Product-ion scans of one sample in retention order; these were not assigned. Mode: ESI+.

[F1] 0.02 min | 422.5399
s >25%: 167.021, 149.012, 131.002
m 5-25%: 221.036, 207.021, 153.006, 150.011, 134.994, 112.991, 98.974

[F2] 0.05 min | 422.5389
s >25%: 167.024, 149.012, 131.002
m 5-25%: 413.976, 393.974, 377.018, 290.945, 119.001, 100.991, 98.976

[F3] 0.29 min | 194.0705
s >25%: 175.045, 161.031, 157.035, 145.035, 143.018, 137.029, 133.034, 131.019, 119.018, 101.009

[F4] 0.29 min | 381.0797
s >25%: 202.060
m 5-25%: 381.080, 194.070, 193.055, 171.042, 156.036
w <5%: 165.042, 163.047, 138.036, 129.030

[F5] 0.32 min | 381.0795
s >25%: 202.060, 194.069
m 5-25%: 381.080, 193.055, 185.065, 171.042, 156.036, 110.070
w <5%: 239.044, 203.065

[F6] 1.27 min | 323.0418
s >25%: 164.984, 148.989
m 5-25%: 261.042, 206.994, 205.013, 187.005, 177.018, 146.973, 134.975, 120.080

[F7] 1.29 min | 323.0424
s >25%: 205.015, 164.984, 148.988
m 5-25%: 261.041, 206.995, 177.021, 146.974, 134.973, 120.081, 116.963

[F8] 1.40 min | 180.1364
s >25%: 84.081
m 5-25%: 120.080, 72.082
w <5%: 149.011, 129.102, 125.021, 103.054, 95.017, 86.093

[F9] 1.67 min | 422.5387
s >25%: 239.046, 221.035, 186.113, 167.022, 165.058, 149.012, 142.122, 136.074, 131.001, 107.052

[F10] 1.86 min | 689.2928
s >25%: 231.112, 214.087, 158.096
m 5-25%: 232.116, 188.071
w <5%: 497.136, 215.086, 159.099, 130.065

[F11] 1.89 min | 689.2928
s >25%: 231.113, 214.087, 158.097
m 5-25%: 232.115, 188.071
w <5%: 497.131, 215.089, 159.100, 130.066

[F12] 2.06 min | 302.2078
s >25%: 158.096
m 5-25%: 185.109, 171.146, 168.079, 159.098, 144.079, 143.073, 99.056, 86.097, 72.082

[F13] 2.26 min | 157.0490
s >25%: 157.049, 142.026
m 5-25%: 149.015, 143.030, 113.023, 112.029, 93.021, 84.016, 75.011, 68.027

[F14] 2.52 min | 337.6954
s >25%: 147.044, 120.080
m 5-25%: 177.054, 149.012, 130.999, 129.103, 119.049, 86.097, 84.080, 70.066

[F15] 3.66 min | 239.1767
s >25%: 221.105, 207.090, 203.095, 193.074, 175.064, 161.049, 157.053, 120.062
m 5-25%: 219.090, 189.078

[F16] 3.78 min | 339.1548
s >25%: 222.112, 180.065, 166.050
m 5-25%: 251.107, 161.059, 149.012, 137.059, 136.077, 133.064, 105.069

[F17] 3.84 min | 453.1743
s >25%: 291.157
m 5-25%: 293.169, 292.160, 222.112, 208.097, 120.080
w <5%: 277.098, 216.102, 203.055

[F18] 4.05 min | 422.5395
s >25%: 201.124, 190.123, 167.023, 158.096, 149.013, 131.003, 120.078
m 5-25%: 191.123, 185.107, 86.095

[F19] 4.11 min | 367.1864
s >25%: 208.097
m 5-25%: 239.042, 209.101, 190.086, 163.038, 153.039, 131.000, 98.097
w <5%: 215.090, 149.013

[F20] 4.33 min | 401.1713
s >25%: 256.096
m 5-25%: 257.100, 238.085, 164.035
w <5%: 291.137, 263.043, 239.090, 207.018, 160.038, 134.060

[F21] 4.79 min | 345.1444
s >25%: 185.109, 168.080, 158.094
m 5-25%: 242.119, 227.118, 209.108, 196.075, 170.058, 169.084, 156.080

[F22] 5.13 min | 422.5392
s >25%: 167.023, 149.012, 131.001
m 5-25%: 393.969, 255.028, 239.046, 221.033, 153.006, 100.990, 98.973

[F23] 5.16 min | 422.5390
s >25%: 167.023, 149.010, 131.001
m 5-25%: 393.970, 331.950, 304.106, 112.991, 98.974, 58.964

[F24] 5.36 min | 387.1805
s >25%: 231.123, 230.114, 229.108
m 5-25%: 320.148, 277.062, 215.096, 203.105, 149.014, 106.066, 105.070

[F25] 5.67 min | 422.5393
s >25%: 167.023, 149.011, 131.002
m 5-25%: 413.977, 331.954, 319.000, 289.944, 191.022, 112.990, 100.991

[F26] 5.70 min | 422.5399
s >25%: 167.023, 149.011, 131.002
m 5-25%: 413.970, 112.991, 98.975

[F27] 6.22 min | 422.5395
s >25%: 167.022, 149.012, 131.000
m 5-25%: 415.973, 393.965, 277.001, 265.056, 119.001, 98.975

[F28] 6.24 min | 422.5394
s >25%: 167.020, 149.011, 131.001
m 5-25%: 259.023, 239.045, 223.049, 221.032, 112.991

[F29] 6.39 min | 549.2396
s >25%: 475.204
m 5-25%: 494.224, 493.215, 477.207, 476.205, 457.193, 437.194, 419.177
w <5%: 498.218, 371.168

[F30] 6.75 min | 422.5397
s >25%: 167.022, 149.012, 131.001
m 5-25%: 257.050, 239.045, 189.013

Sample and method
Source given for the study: food metagenome
Instrument: maXis
Latitude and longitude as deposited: 33.07 N, 116.59 W
Time: day 21 of fermentation
Strain: apple variety Ribston Pippen
Extract: methanol
Method: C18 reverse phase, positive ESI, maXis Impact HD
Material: supernatant from fermenting juice
Dataset: GFOP - Food - Plate1-26;28
Accession: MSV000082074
